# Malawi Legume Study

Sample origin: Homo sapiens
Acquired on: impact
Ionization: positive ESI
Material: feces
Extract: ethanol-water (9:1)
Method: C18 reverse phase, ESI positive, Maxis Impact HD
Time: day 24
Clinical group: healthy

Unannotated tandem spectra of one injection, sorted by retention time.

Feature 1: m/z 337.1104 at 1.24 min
|mass|rel. int.|
|:-:|:-:|
|87.0604|26|
|130.0699|100|
|135.0934|20|
|231.0022|26|
|231.0992|21|
|236.9868|21|
|250.9437|40|
|266.8755|25|
|320.2114|29|
|335.1748|20|

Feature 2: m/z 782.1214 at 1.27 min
|mass|rel. int.|
|:-:|:-:|
|144.0844|64|
|145.0904|9|
|161.1110|100|
|162.1151|23|
|163.1161|6|
|393.9667|6|
|454.5065|7|
|500.1049|6|
|622.0333|25|
|623.0245|6|

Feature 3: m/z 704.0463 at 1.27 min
|mass|rel. int.|
|:-:|:-:|
|245.9872|10|
|393.9669|7|
|525.1002|7|
|582.0203|9|
|602.0275|12|
|622.0446|11|
|642.8855|7|
|644.0153|100|
|645.0220|14|
|677.9907|11|

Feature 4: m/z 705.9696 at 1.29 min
|mass|rel. int.|
|:-:|:-:|
|203.9659|9|
|313.7702|10|
|370.8992|8|
|402.4619|8|
|582.0182|12|
|602.0338|25|
|622.0291|18|
|643.8421|11|
|644.0020|100|
|645.0039|19|

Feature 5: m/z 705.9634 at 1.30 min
|mass|rel. int.|
|:-:|:-:|
|296.0474|7|
|319.9923|9|
|508.6097|8|
|519.9975|10|
|523.1657|11|
|586.7609|8|
|602.0197|21|
|622.0003|11|
|626.5148|8|
|644.0163|100|

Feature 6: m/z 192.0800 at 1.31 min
|mass|rel. int.|
|:-:|:-:|
|98.0069|5|
|152.8948|5|
|160.0550|71|
|161.0429|14|
|164.9578|7|
|165.1084|7|
|168.0259|7|
|169.0059|5|
|187.0013|8|
|192.0779|100|

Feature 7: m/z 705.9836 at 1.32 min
|mass|rel. int.|
|:-:|:-:|
|331.9601|10|
|426.0288|10|
|455.9855|10|
|498.0296|10|
|541.9465|9|
|574.1585|11|
|602.0245|54|
|644.0099|100|
|703.9952|10|
|705.9776|96|

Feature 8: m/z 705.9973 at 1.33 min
|mass|rel. int.|
|:-:|:-:|
|241.9433|5|
|247.9362|5|
|351.9629|6|
|542.0234|5|
|596.3358|5|
|602.0198|20|
|611.9371|5|
|644.0071|100|
|645.0175|19|
|703.2150|6|

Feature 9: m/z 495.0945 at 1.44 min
|mass|rel. int.|
|:-:|:-:|
|165.0245|9|
|219.0545|7|
|245.0359|50|
|343.0500|14|
|361.0030|8|
|361.0628|100|
|362.0652|26|
|457.0134|7|
|474.0248|7|
|493.2826|12|

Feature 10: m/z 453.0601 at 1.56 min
|mass|rel. int.|
|:-:|:-:|
|213.0411|9|
|238.0391|10|
|254.0354|10|
|264.0191|31|
|282.0302|95|
|283.0280|12|
|300.0406|15|
|330.0480|9|
|359.2329|10|
|453.0584|100|

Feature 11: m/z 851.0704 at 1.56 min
|mass|rel. int.|
|:-:|:-:|
|76.9966|11|
|230.0081|7|
|230.0462|100|
|231.0490|20|
|233.0802|5|
|407.1790|6|
|563.9191|5|
|622.0415|9|
|644.0135|12|
|807.9847|5|

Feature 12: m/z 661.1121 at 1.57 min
|mass|rel. int.|
|:-:|:-:|
|202.0225|24|
|238.0419|16|
|246.0091|14|
|264.0198|28|
|282.0296|58|
|453.0624|100|
|454.0671|54|
|471.0685|49|
|472.0767|13|
|640.9871|16|

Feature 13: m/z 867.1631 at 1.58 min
|mass|rel. int.|
|:-:|:-:|
|210.0427|8|
|228.0574|14|
|256.0563|14|
|264.0204|26|
|282.0291|58|
|453.0583|100|
|454.0689|20|
|471.0746|18|
|472.0715|18|
|660.1151|32|

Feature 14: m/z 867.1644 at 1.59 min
|mass|rel. int.|
|:-:|:-:|
|220.0314|15|
|246.0090|18|
|256.0505|20|
|264.0180|43|
|282.0283|98|
|453.0630|100|
|454.0699|20|
|471.0366|23|
|471.0710|34|
|660.1133|31|

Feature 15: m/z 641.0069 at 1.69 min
|mass|rel. int.|
|:-:|:-:|
|293.0455|12|
|331.9570|11|
|519.9883|12|
|521.9933|10|
|534.0359|10|
|542.0217|13|
|582.0107|23|
|602.0222|60|
|622.0376|12|
|641.0004|100|

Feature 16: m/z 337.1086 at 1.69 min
|mass|rel. int.|
|:-:|:-:|
|130.0687|13|
|187.1088|5|
|212.9509|5|
|219.1196|6|
|263.1054|5|
|293.8911|4|
|311.1915|4|
|324.9999|8|
|327.6610|5|
|337.1067|100|

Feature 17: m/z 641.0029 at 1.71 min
|mass|rel. int.|
|:-:|:-:|
|182.1008|5|
|209.9432|6|
|270.9552|5|
|562.0112|5|
|578.5562|7|
|582.0176|12|
|602.0201|38|
|603.0395|8|
|622.0344|6|
|641.0029|100|

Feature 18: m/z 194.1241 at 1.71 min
|mass|rel. int.|
|:-:|:-:|
|89.0667|10|
|108.0285|11|
|135.0474|100|
|138.9314|13|
|160.0379|13|
|165.0154|8|
|165.0614|10|
|171.0021|10|
|171.0309|12|
|179.0574|13|

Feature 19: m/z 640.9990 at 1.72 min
|mass|rel. int.|
|:-:|:-:|
|165.9463|8|
|168.0144|8|
|364.9010|9|
|455.9880|9|
|556.8591|8|
|582.0173|10|
|601.9484|8|
|602.0215|57|
|617.9589|8|
|641.0065|100|

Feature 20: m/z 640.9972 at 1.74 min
|mass|rel. int.|
|:-:|:-:|
|212.9788|7|
|518.0019|12|
|562.0085|9|
|593.9938|7|
|601.9687|15|
|602.0270|48|
|621.7214|9|
|622.0261|7|
|637.9756|8|
|641.0013|100|

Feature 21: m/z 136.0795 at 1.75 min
|mass|rel. int.|
|:-:|:-:|
|91.0586|5|
|105.0387|19|
|121.0244|8|
|122.0263|8|
|133.0695|8|
|136.0788|100|

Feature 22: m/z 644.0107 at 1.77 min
|mass|rel. int.|
|:-:|:-:|
|309.8896|1|
|358.0275|1|
|582.0337|2|
|602.0263|9|
|603.0190|2|
|639.5998|1|
|641.0012|17|
|641.5097|4|
|642.0190|4|
|644.0110|100|

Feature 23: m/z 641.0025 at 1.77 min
|mass|rel. int.|
|:-:|:-:|
|243.9229|8|
|315.0853|9|
|447.3500|8|
|521.9939|9|
|542.0079|9|
|602.0214|46|
|603.0109|8|
|603.0467|11|
|619.1964|6|
|641.0054|100|

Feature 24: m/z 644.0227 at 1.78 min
|mass|rel. int.|
|:-:|:-:|
|226.9200|5|
|406.0078|5|
|518.0072|5|
|582.0090|6|
|602.0237|29|
|622.0149|5|
|638.9712|8|
|641.0001|100|
|641.5106|26|
|642.0107|6|

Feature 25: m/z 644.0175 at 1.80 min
|mass|rel. int.|
|:-:|:-:|
|212.9278|1|
|288.9405|2|
|517.9973|2|
|541.9972|2|
|602.0202|7|
|622.0505|3|
|641.0049|22|
|641.5053|5|
|641.9934|2|
|644.0120|100|

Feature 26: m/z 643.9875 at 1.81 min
|mass|rel. int.|
|:-:|:-:|
|182.9734|9|
|204.0886|9|
|417.9579|9|
|487.0291|9|
|547.6910|8|
|602.0179|47|
|603.0402|11|
|637.9779|11|
|641.0020|100|
|641.5076|31|

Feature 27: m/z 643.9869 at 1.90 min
|mass|rel. int.|
|:-:|:-:|
|370.6643|7|
|414.9518|7|
|453.9534|10|
|582.0121|10|
|602.0281|54|
|604.0154|8|
|622.0305|12|
|641.0074|100|
|641.5010|23|
|642.0074|10|

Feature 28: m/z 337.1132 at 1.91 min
|mass|rel. int.|
|:-:|:-:|
|109.1055|29|
|120.0842|26|
|130.0681|100|
|133.0694|25|
|176.0674|55|
|219.1417|41|
|247.1459|39|
|327.0167|28|
|331.2159|44|
|335.2101|29|

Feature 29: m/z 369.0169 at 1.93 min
|mass|rel. int.|
|:-:|:-:|
|245.9425|40|
|247.9346|32|
|329.7036|34|
|339.0028|100|
|340.1220|33|
|343.1746|40|
|349.0029|66|
|357.4216|35|
|358.0074|71|
|359.2318|43|

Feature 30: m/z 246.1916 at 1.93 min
|mass|rel. int.|
|:-:|:-:|
|86.1024|100|
|102.9737|6|
|161.0509|9|
|197.0183|5|
|200.1947|7|
|201.1241|6|
|219.9708|7|
|232.9961|8|
|239.2420|10|
|246.1920|7|

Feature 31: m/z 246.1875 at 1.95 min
|mass|rel. int.|
|:-:|:-:|
|86.1029|100|
|87.1017|9|
|129.1073|4|
|133.1144|4|
|158.9929|6|
|176.9343|6|
|187.0605|5|
|188.9216|4|
|199.1783|4|
|230.0774|4|

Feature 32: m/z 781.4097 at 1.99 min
|mass|rel. int.|
|:-:|:-:|
|187.1060|31|
|199.1127|18|
|355.1944|16|
|356.1449|11|
|435.1331|12|
|526.1147|12|
|602.0311|12|
|622.0260|19|
|675.4167|15|
|781.4015|100|

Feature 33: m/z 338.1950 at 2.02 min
|mass|rel. int.|
|:-:|:-:|
|86.1019|100|
|113.0852|40|
|134.0364|27|
|263.1125|26|
|288.9615|27|
|295.1597|24|
|305.1695|25|
|331.2173|23|
|336.1556|22|
|338.1965|54|

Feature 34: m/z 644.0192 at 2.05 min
|mass|rel. int.|
|:-:|:-:|
|288.9247|2|
|518.0178|2|
|568.0077|2|
|602.0293|12|
|622.0262|3|
|640.6518|2|
|640.9994|24|
|641.5020|8|
|641.9960|5|
|644.0110|100|

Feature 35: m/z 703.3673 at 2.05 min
|mass|rel. int.|
|:-:|:-:|
|256.1346|21|
|330.9200|11|
|370.9725|11|
|474.2506|13|
|577.1848|11|
|602.0258|27|
|622.0281|15|
|644.0103|100|
|645.0237|30|
|703.3698|28|

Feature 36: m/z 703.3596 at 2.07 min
|mass|rel. int.|
|:-:|:-:|
|139.0504|7|
|332.1346|6|
|339.2236|6|
|387.2257|10|
|411.1498|7|
|587.5771|7|
|602.0286|12|
|622.0322|12|
|644.0070|100|
|645.0242|19|

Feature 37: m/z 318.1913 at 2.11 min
|mass|rel. int.|
|:-:|:-:|
|83.0923|9|
|85.0364|12|
|129.1067|5|
|139.0814|5|
|157.0851|9|
|166.1669|4|
|175.1001|6|
|259.1211|12|
|284.9488|4|
|318.1953|100|

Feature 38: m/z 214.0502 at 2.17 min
|mass|rel. int.|
|:-:|:-:|
|84.9644|19|
|137.0037|8|
|144.0056|13|
|153.9524|5|
|162.0074|6|
|185.0400|10|
|205.0992|5|
|209.0596|5|
|214.0492|100|

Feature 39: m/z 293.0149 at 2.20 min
|mass|rel. int.|
|:-:|:-:|
|84.0872|12|
|120.0889|9|
|178.0538|9|
|194.9819|7|
|230.1138|9|
|231.0703|9|
|253.1606|9|
|291.0186|8|
|291.1476|15|
|293.0181|100|

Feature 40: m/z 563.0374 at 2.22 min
|mass|rel. int.|
|:-:|:-:|
|271.0284|4|
|293.0146|100|
|294.0160|17|
|295.0107|14|
|311.0209|3|

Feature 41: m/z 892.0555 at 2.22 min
|mass|rel. int.|
|:-:|:-:|
|156.0140|17|
|247.9354|3|
|271.0333|33|
|272.0364|3|
|415.9740|3|
|540.0057|5|
|622.0291|100|
|623.0248|14|

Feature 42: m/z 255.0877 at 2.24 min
|mass|rel. int.|
|:-:|:-:|
|164.0590|10|
|180.0708|44|
|196.0525|17|
|203.0700|14|
|209.0469|14|
|212.0734|13|
|221.9830|59|
|225.0589|100|
|237.1266|10|
|255.0852|28|

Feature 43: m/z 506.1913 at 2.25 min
|mass|rel. int.|
|:-:|:-:|
|119.0780|39|
|203.1069|34|
|254.1171|30|
|314.0186|22|
|315.1340|100|
|346.0411|36|
|423.1223|36|
|465.1802|28|
|478.1964|57|
|506.1907|31|

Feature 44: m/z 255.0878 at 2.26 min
|mass|rel. int.|
|:-:|:-:|
|164.0561|23|
|174.0284|20|
|180.0716|78|
|203.0657|29|
|212.0705|20|
|221.9834|54|
|225.0591|100|
|226.0587|24|
|233.9799|19|
|255.0873|40|

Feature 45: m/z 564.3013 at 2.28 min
|mass|rel. int.|
|:-:|:-:|
|136.0799|16|
|187.1112|100|
|187.1473|35|
|188.1139|9|
|188.1490|7|
|215.1404|12|
|261.1259|7|
|350.1702|22|
|378.2052|10|
|564.3096|12|

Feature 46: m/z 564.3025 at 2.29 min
|mass|rel. int.|
|:-:|:-:|
|136.0807|34|
|187.1121|100|
|187.1470|40|
|233.1294|11|
|261.1249|13|
|350.1581|10|
|351.1791|17|
|378.2034|27|
|379.2000|10|
|564.3059|30|

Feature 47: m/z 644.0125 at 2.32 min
|mass|rel. int.|
|:-:|:-:|
|331.1680|6|
|385.7909|4|
|562.0351|3|
|582.0134|4|
|601.9343|4|
|602.0208|18|
|631.0052|4|
|641.0026|45|
|641.5027|16|
|644.0070|100|

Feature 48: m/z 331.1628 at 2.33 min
|mass|rel. int.|
|:-:|:-:|
|129.1120|6|
|147.0465|7|
|149.0624|15|
|185.1660|6|
|247.0025|6|
|251.1487|6|
|288.9174|10|
|322.1903|7|
|324.6592|7|
|331.1623|100|

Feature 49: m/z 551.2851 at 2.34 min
|mass|rel. int.|
|:-:|:-:|
|84.0880|5|
|100.0750|5|
|112.1175|4|
|129.1416|11|
|143.0883|4|
|171.1537|10|
|422.1088|4|
|435.1964|7|
|495.2571|5|
|551.2866|100|

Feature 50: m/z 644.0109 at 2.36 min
|mass|rel. int.|
|:-:|:-:|
|215.1380|4|
|380.6750|4|
|602.0188|12|
|603.0178|5|
|640.8558|7|
|640.9608|7|
|641.0038|16|
|641.3627|6|
|641.4934|6|
|644.0121|100|

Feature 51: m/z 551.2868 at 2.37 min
|mass|rel. int.|
|:-:|:-:|
|129.1442|6|
|155.1226|3|
|171.1535|8|
|187.1147|3|
|295.0355|3|
|331.2231|3|
|435.1915|7|
|436.1945|4|
|452.2083|4|
|551.2843|100|

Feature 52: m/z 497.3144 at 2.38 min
|mass|rel. int.|
|:-:|:-:|
|112.1160|14|
|129.1424|20|
|187.1148|22|
|206.1234|11|
|277.1915|24|
|364.0382|11|
|448.2098|10|
|494.2848|57|
|495.3071|24|
|497.3136|100|

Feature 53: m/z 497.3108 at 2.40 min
|mass|rel. int.|
|:-:|:-:|
|96.0613|12|
|129.1429|24|
|130.1459|15|
|147.0485|30|
|206.1204|25|
|277.1950|23|
|352.2610|12|
|494.2821|52|
|495.2855|24|
|497.3098|100|

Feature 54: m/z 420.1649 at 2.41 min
|mass|rel. int.|
|:-:|:-:|
|86.1014|7|
|116.0752|11|
|139.0449|9|
|151.0443|21|
|219.0330|8|
|242.1162|7|
|287.0966|28|
|305.1053|100|
|306.1047|21|
|407.0214|11|

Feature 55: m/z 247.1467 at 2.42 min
|mass|rel. int.|
|:-:|:-:|
|112.1188|21|
|119.0520|12|
|129.1436|34|
|146.0423|18|
|155.1207|50|
|160.1366|22|
|210.1037|32|
|229.2044|23|
|239.1347|12|
|247.1479|100|

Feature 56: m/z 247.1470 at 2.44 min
|mass|rel. int.|
|:-:|:-:|
|112.1179|43|
|119.0543|17|
|120.0629|31|
|129.1431|31|
|132.0453|18|
|146.0408|50|
|155.1228|47|
|210.1063|55|
|229.2023|25|
|247.1470|100|

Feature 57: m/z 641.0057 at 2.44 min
|mass|rel. int.|
|:-:|:-:|
|203.0538|13|
|314.1424|9|
|411.0214|10|
|517.9980|9|
|519.9969|12|
|556.4084|9|
|582.0228|13|
|602.0267|54|
|622.0205|12|
|641.0023|100|

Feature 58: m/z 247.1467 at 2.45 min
|mass|rel. int.|
|:-:|:-:|
|112.1191|19|
|119.0534|18|
|120.0614|17|
|129.1422|40|
|146.0402|14|
|155.1211|45|
|203.0964|12|
|210.1050|31|
|229.2023|12|
|247.1469|100|

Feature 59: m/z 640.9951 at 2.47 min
|mass|rel. int.|
|:-:|:-:|
|265.9460|9|
|352.9441|8|
|493.2896|8|
|540.0053|13|
|542.0048|9|
|562.0041|8|
|602.0271|42|
|602.1555|10|
|603.0272|14|
|641.0039|100|

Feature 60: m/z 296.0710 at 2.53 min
|mass|rel. int.|
|:-:|:-:|
|160.0511|15|
|190.0099|36|
|191.0186|28|
|192.0271|28|
|204.0261|29|
|224.0498|17|
|246.0335|16|
|264.0422|56|
|294.2235|23|
|296.0730|100|

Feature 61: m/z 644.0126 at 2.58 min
|mass|rel. int.|
|:-:|:-:|
|227.9038|5|
|331.0014|6|
|519.9950|7|
|521.9887|8|
|542.0017|5|
|582.0206|8|
|602.0262|29|
|603.0348|16|
|641.0038|33|
|644.0095|100|

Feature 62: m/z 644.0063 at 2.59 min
|mass|rel. int.|
|:-:|:-:|
|212.9177|5|
|369.6781|4|
|569.7474|3|
|582.0269|4|
|597.9349|4|
|602.0089|6|
|603.0461|5|
|641.0089|22|
|641.5085|17|
|644.0148|100|

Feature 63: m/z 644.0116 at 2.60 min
|mass|rel. int.|
|:-:|:-:|
|322.1251|5|
|341.1205|5|
|562.0222|6|
|582.0160|7|
|602.0257|16|
|602.9532|4|
|641.0047|28|
|641.5197|8|
|642.0162|11|
|644.0111|100|

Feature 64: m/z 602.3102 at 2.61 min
|mass|rel. int.|
|:-:|:-:|
|120.0830|13|
|147.0518|11|
|180.1025|11|
|206.1189|46|
|234.1376|16|
|275.1768|22|
|456.2666|11|
|518.2821|12|
|584.3049|11|
|602.3078|100|

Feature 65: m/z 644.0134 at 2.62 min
|mass|rel. int.|
|:-:|:-:|
|242.9384|6|
|245.9408|9|
|521.0389|6|
|562.0096|7|
|602.0276|25|
|603.0440|8|
|637.9666|6|
|641.0015|42|
|641.5031|14|
|644.0149|100|

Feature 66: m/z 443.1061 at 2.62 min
|mass|rel. int.|
|:-:|:-:|
|130.0537|48|
|131.0558|17|
|147.0470|23|
|206.1219|29|
|221.9808|46|
|254.0076|100|
|264.0308|17|
|296.0526|30|
|383.0472|20|
|443.1053|33|

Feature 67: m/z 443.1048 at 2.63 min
|mass|rel. int.|
|:-:|:-:|
|119.0564|14|
|130.0543|25|
|147.0475|53|
|206.1201|45|
|254.0073|66|
|294.2205|28|
|296.0526|21|
|383.0475|19|
|440.2532|100|
|441.2574|66|

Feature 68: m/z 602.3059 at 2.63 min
|mass|rel. int.|
|:-:|:-:|
|147.0484|14|
|150.0934|14|
|180.1079|14|
|206.1214|33|
|216.1267|12|
|234.1335|11|
|275.1807|16|
|277.1894|11|
|518.2587|10|
|602.3068|100|

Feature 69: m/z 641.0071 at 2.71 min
|mass|rel. int.|
|:-:|:-:|
|120.0882|18|
|422.7823|19|
|518.0054|17|
|524.3640|16|
|538.0107|15|
|541.9662|14|
|602.0156|100|
|603.0320|25|
|639.3728|21|
|641.0023|97|

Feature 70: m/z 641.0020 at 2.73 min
|mass|rel. int.|
|:-:|:-:|
|213.1259|18|
|247.9294|16|
|437.0779|18|
|474.9915|14|
|511.9377|13|
|602.0268|100|
|603.0424|13|
|617.9814|15|
|622.0192|15|
|641.0092|76|

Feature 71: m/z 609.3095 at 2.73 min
|mass|rel. int.|
|:-:|:-:|
|140.0692|14|
|160.9958|10|
|187.1116|9|
|316.0724|9|
|480.0933|11|
|508.4140|10|
|565.1165|10|
|569.0094|12|
|607.3351|11|
|609.3095|100|

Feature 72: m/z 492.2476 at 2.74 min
|mass|rel. int.|
|:-:|:-:|
|85.0337|7|
|159.0975|7|
|217.1362|7|
|250.1690|7|
|265.0886|31|
|266.0977|9|
|386.0203|8|
|467.7352|10|
|484.2290|12|
|492.2466|100|

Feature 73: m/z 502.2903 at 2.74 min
|mass|rel. int.|
|:-:|:-:|
|86.1025|11|
|137.0666|19|
|203.1111|11|
|236.1315|51|
|237.1358|15|
|266.0540|8|
|307.2048|12|
|448.0801|9|
|484.1448|9|
|502.2861|100|

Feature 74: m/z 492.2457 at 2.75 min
|mass|rel. int.|
|:-:|:-:|
|136.0801|45|
|173.1355|100|
|174.1353|50|
|201.1279|88|
|226.1118|58|
|253.0870|39|
|265.0851|43|
|298.9712|46|
|440.2503|50|
|490.2955|42|

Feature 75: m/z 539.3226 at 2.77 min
|mass|rel. int.|
|:-:|:-:|
|100.0829|5|
|119.0536|6|
|147.0480|15|
|171.1517|11|
|206.1152|4|
|277.1911|9|
|375.2791|5|
|393.2883|8|
|537.2879|4|
|539.3242|100|

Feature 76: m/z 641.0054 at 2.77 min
|mass|rel. int.|
|:-:|:-:|
|213.1253|18|
|325.1878|20|
|420.2646|22|
|456.2817|23|
|518.0016|15|
|582.0172|16|
|602.0235|67|
|603.0333|18|
|639.3285|23|
|641.0012|100|

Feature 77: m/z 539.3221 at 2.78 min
|mass|rel. int.|
|:-:|:-:|
|119.0539|9|
|147.0472|29|
|171.1522|16|
|206.1183|17|
|277.1957|10|
|375.2682|7|
|393.2865|11|
|394.2897|6|
|537.2885|6|
|539.3212|100|

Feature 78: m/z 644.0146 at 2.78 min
|mass|rel. int.|
|:-:|:-:|
|86.1024|7|
|187.1088|13|
|197.1329|11|
|214.1545|6|
|325.1936|10|
|343.1970|7|
|602.0223|18|
|641.0041|24|
|642.3778|36|
|644.0106|100|

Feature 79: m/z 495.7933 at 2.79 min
|mass|rel. int.|
|:-:|:-:|
|86.1017|72|
|129.1052|33|
|147.0473|23|
|173.1324|100|
|177.0584|30|
|201.1253|80|
|202.1303|17|
|236.1301|23|
|485.7781|24|
|493.2768|36|

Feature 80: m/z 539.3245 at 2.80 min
|mass|rel. int.|
|:-:|:-:|
|100.0784|15|
|147.0494|20|
|171.1528|47|
|199.0711|12|
|206.1199|26|
|258.0370|10|
|277.1945|12|
|371.1388|11|
|393.2874|21|
|539.3278|100|

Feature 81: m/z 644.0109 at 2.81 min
|mass|rel. int.|
|:-:|:-:|
|154.0806|6|
|214.1536|5|
|343.1936|5|
|536.6091|5|
|582.0179|9|
|602.0303|12|
|641.0028|21|
|641.5093|8|
|642.3741|16|
|644.0126|100|

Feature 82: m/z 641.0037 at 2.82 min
|mass|rel. int.|
|:-:|:-:|
|244.8571|14|
|263.1398|19|
|279.1391|14|
|313.1790|24|
|343.1986|14|
|582.0172|18|
|585.2890|14|
|602.0237|57|
|639.3245|24|
|641.0030|100|

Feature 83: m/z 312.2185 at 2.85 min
|mass|rel. int.|
|:-:|:-:|
|81.0752|13|
|85.0324|13|
|130.0790|13|
|140.0773|10|
|149.0633|25|
|160.1357|10|
|230.1309|10|
|267.2158|10|
|295.2067|10|
|312.2193|100|

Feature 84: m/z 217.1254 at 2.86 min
|mass|rel. int.|
|:-:|:-:|
|81.0753|14|
|85.0351|100|
|86.9976|60|
|103.0508|16|
|105.0040|19|
|109.0720|11|
|122.0260|13|
|144.1061|13|
|162.1148|82|
|163.1195|12|

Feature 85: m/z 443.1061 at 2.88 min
|mass|rel. int.|
|:-:|:-:|
|191.0166|20|
|221.9822|39|
|245.9828|29|
|282.0378|19|
|301.1586|16|
|306.0393|14|
|309.0143|21|
|314.0650|34|
|383.0446|27|
|443.1070|100|

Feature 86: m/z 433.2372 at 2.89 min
|mass|rel. int.|
|:-:|:-:|
|85.0329|5|
|123.1241|5|
|215.1431|9|
|222.1360|6|
|231.1722|5|
|256.1673|4|
|313.2211|5|
|321.9298|5|
|431.2188|7|
|433.2358|100|

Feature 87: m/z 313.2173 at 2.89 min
|mass|rel. int.|
|:-:|:-:|
|85.0335|55|
|136.0818|20|
|143.0615|23|
|149.0358|37|
|149.0613|100|
|150.0665|30|
|174.1378|24|
|191.1020|21|
|253.1515|22|
|263.0794|24|

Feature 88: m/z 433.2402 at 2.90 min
|mass|rel. int.|
|:-:|:-:|
|130.0917|8|
|133.0946|4|
|151.1165|6|
|253.1445|13|
|307.1998|5|
|348.1340|5|
|421.4861|5|
|431.2259|6|
|431.2727|4|
|433.2388|100|

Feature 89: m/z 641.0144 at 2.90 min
|mass|rel. int.|
|:-:|:-:|
|213.1300|58|
|301.1560|44|
|331.9525|41|
|518.0042|41|
|520.0096|40|
|540.9990|64|
|602.0110|100|
|602.0541|58|
|603.0291|42|
|639.3629|40|

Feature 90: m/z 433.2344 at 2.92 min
|mass|rel. int.|
|:-:|:-:|
|84.9688|7|
|85.0353|8|
|130.0948|7|
|143.1251|7|
|147.0448|8|
|151.1192|10|
|253.1439|35|
|307.1865|7|
|431.2664|9|
|433.2358|100|

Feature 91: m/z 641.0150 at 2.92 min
|mass|rel. int.|
|:-:|:-:|
|191.9677|30|
|293.1284|22|
|435.9836|40|
|447.0370|18|
|455.9843|20|
|516.1532|19|
|529.7651|23|
|553.6476|19|
|582.0131|21|
|602.0187|100|

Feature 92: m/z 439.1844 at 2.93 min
|mass|rel. int.|
|:-:|:-:|
|86.1038|13|
|131.0812|8|
|188.0381|8|
|206.1156|10|
|244.0570|9|
|291.0679|9|
|324.0986|10|
|422.1598|11|
|423.1650|11|
|439.1869|100|

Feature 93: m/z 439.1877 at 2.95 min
|mass|rel. int.|
|:-:|:-:|
|137.0623|11|
|201.0548|12|
|229.1529|13|
|234.0704|9|
|256.0663|13|
|297.1014|13|
|394.0244|10|
|422.1594|17|
|423.1683|9|
|439.1862|100|

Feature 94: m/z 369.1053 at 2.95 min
|mass|rel. int.|
|:-:|:-:|
|183.9564|48|
|195.9982|57|
|197.0090|62|
|208.0966|61|
|238.0497|100|
|239.0615|53|
|240.0649|50|
|338.6987|46|
|339.0014|80|
|349.0067|75|

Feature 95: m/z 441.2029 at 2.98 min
|mass|rel. int.|
|:-:|:-:|
|137.0662|9|
|147.0493|12|
|262.0794|8|
|288.1261|18|
|289.1263|8|
|325.1103|8|
|331.2059|8|
|424.1801|8|
|439.1846|13|
|441.2021|100|

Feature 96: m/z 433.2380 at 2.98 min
|mass|rel. int.|
|:-:|:-:|
|130.0936|7|
|144.1040|13|
|176.1312|9|
|253.1431|24|
|263.1413|10|
|331.2327|7|
|396.2193|9|
|422.2487|8|
|431.2188|9|
|433.2357|100|

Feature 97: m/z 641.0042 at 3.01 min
|mass|rel. int.|
|:-:|:-:|
|186.1240|13|
|215.1387|12|
|476.9713|8|
|540.0187|8|
|602.0259|42|
|603.0302|8|
|622.0424|9|
|638.3823|9|
|639.2059|9|
|641.0052|100|

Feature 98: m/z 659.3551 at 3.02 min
|mass|rel. int.|
|:-:|:-:|
|147.0831|20|
|157.1002|15|
|226.1562|22|
|228.1035|23|
|229.1564|46|
|582.0145|13|
|602.0192|13|
|622.0201|13|
|641.0071|22|
|659.3583|100|

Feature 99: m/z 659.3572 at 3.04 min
|mass|rel. int.|
|:-:|:-:|
|129.1079|20|
|147.0815|18|
|157.0634|19|
|159.0801|26|
|175.0736|21|
|226.1553|17|
|228.1012|34|
|229.1553|63|
|333.1506|24|
|659.3559|100|

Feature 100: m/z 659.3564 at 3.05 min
|mass|rel. int.|
|:-:|:-:|
|129.1073|10|
|159.0803|11|
|226.1600|14|
|229.1591|27|
|230.1564|14|
|288.1141|11|
|493.2907|10|
|622.0365|13|
|640.9943|17|
|659.3582|100|
